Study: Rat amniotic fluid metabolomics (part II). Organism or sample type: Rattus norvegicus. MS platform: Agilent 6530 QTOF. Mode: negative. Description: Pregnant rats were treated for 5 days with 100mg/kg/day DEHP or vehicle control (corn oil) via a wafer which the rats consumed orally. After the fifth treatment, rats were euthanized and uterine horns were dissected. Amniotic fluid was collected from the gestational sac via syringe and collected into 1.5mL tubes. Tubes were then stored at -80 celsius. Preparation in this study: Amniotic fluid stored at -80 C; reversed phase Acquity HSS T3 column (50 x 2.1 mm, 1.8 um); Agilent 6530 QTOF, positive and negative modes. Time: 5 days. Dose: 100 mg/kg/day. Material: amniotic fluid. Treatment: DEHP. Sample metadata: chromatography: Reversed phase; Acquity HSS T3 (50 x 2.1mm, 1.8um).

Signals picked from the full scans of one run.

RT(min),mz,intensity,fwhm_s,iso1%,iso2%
0.66,167.022,1.7e4,3,-,-
0.66,166.023,1.5e4,2,-,-
0.66,347.076,1.3e4,3,-,-
0.66,254.983,1.2e4,3,-,-
0.66,173.095,1.1e4,3,-,-
0.66,111.020,8.8e3,2,-,-
0.66,229.049,8.2e3,3,-,-
0.66,300.033,6.1e3,3,-,-
0.66,115.005,6.1e3,3,-,-
0.66,365.121,5.6e3,3,-,-
0.66,324.093,5.0e3,3,-,-
0.66,349.073,4.9e3,3,-,-
0.67,144.031,2.8e4,3,-,-
0.67,131.047,7.4e3,5,-,-
0.67,126.020,7.2e3,4,-,-
0.67,163.060,6.8e3,3,-,-
0.68,112.041,8.2e4,3,-,-
0.68,190.019,5.8e4,3,-,-
0.68,105.020,3.0e4,3,-,-
0.69,145.014,7.9e4,3,-,-
0.69,87.010,1.9e4,4,-,-
0.69,144.967,1.6e4,3,-,-
0.69,247.978,1.4e4,3,-,-
0.69,101.025,1.3e4,3,-,-
0.69,140.996,9.6e3,3,-,-
0.69,269.960,7.6e3,3,-,-
0.69,146.965,5.6e3,3,-,-
0.69,202.926,5.3e3,3,-,-
0.69,174.041,2.0e4,3,-,-
0.70,175.026,1.8e4,3,-,-
0.71,191.019,8.0e5,4,7,2
0.71,197.808,8.7e4,6,3,48
0.71,248.978,7.4e4,4,9,35
0.71,195.811,7.2e4,6,-,-
0.71,405.029,6.0e4,3,14,5
0.71,270.960,4.4e4,4,9,35
0.71,427.010,3.9e4,3,13,-
0.71,448.992,2.7e4,3,14,-
0.71,328.918,2.5e4,4,13,60
0.71,111.009,2.2e4,3,-,-
0.71,506.951,1.1e4,3,-,-
0.71,386.877,1.1e4,4,-,-
0.71,306.936,1.1e4,4,-,-
0.71,388.874,1.1e4,4,14,36
0.71,201.801,8.4e3,6,-,-
0.71,663.003,7.2e3,3,29,-
0.71,308.933,7.2e3,3,-,-
0.71,564.910,5.4e3,3,25,60
0.72,641.020,9.7e3,3,-,-
0.72,619.039,8.9e3,3,22,-
0.72,684.983,5.0e3,2,-,-
0.74,260.023,8.0e3,5,-,-
0.75,147.028,9.2e3,3,-,-
0.76,129.019,7.1e3,4,-,-
0.77,133.014,1.9e4,6,-,-
0.77,148.043,1.3e4,4,-,-
0.78,213.888,6.9e3,3,-,-
0.79,166.013,1.3e4,7,-,-
0.79,204.941,6.1e3,3,-,-
0.79,260.992,5.2e3,5,-,-
0.80,146.982,6.5e4,4,4,35
0.80,269.087,2.7e4,4,11,-
0.80,258.996,1.5e4,3,-,-
0.80,208.973,9.7e3,3,-,-
0.80,328.106,5.3e3,3,-,-
0.81,201.038,1.2e5,4,6,-
0.81,125.001,2.9e4,5,-,-
0.81,313.051,1.3e4,3,-,-
0.81,126.998,1.1e4,4,-,-
0.82,89.025,6.8e5,4,3,1
0.82,187.042,1.2e5,4,8,2
0.82,179.056,4.5e4,4,8,-
0.82,186.043,3.5e4,4,-,-
0.83,308.098,3.0e4,6,14,6
0.83,298.007,8.1e3,5,-,-
0.83,352.061,7.1e3,5,-,-
0.84,240.049,4.8e4,4,10,3
0.84,173.009,1.8e4,7,-,-
0.84,218.066,1.7e4,4,10,-
0.84,247.986,1.1e4,5,-,-
0.84,146.046,7.9e3,5,-,-
0.84,391.071,6.4e3,3,-,-
0.84,128.035,8.9e5,4,6,1
0.84,257.077,6.9e4,3,14,-
0.84,279.058,6.0e4,2,12,-
0.84,185.993,4.4e4,5,-,-
0.84,164.011,2.3e4,4,-,-
0.84,337.018,1.7e4,3,15,33
0.84,430.083,1.1e4,3,19,-
0.84,394.977,7.3e3,4,17,70
0.84,488.042,5.3e3,3,-,-
0.85,187.991,1.5e4,5,10,-
0.87,372.104,1.5e4,7,19,-
0.87,112.986,1.4e4,7,4,-
0.87,112.040,1.4e4,6,-,-
0.87,190.018,9.2e3,5,-,-
0.87,131.043,7.8e3,4,7,-
0.88,116.071,1.1e4,5,7,-
0.90,145.014,1.8e4,6,-,-
0.90,145.055,5.2e3,4,-,-
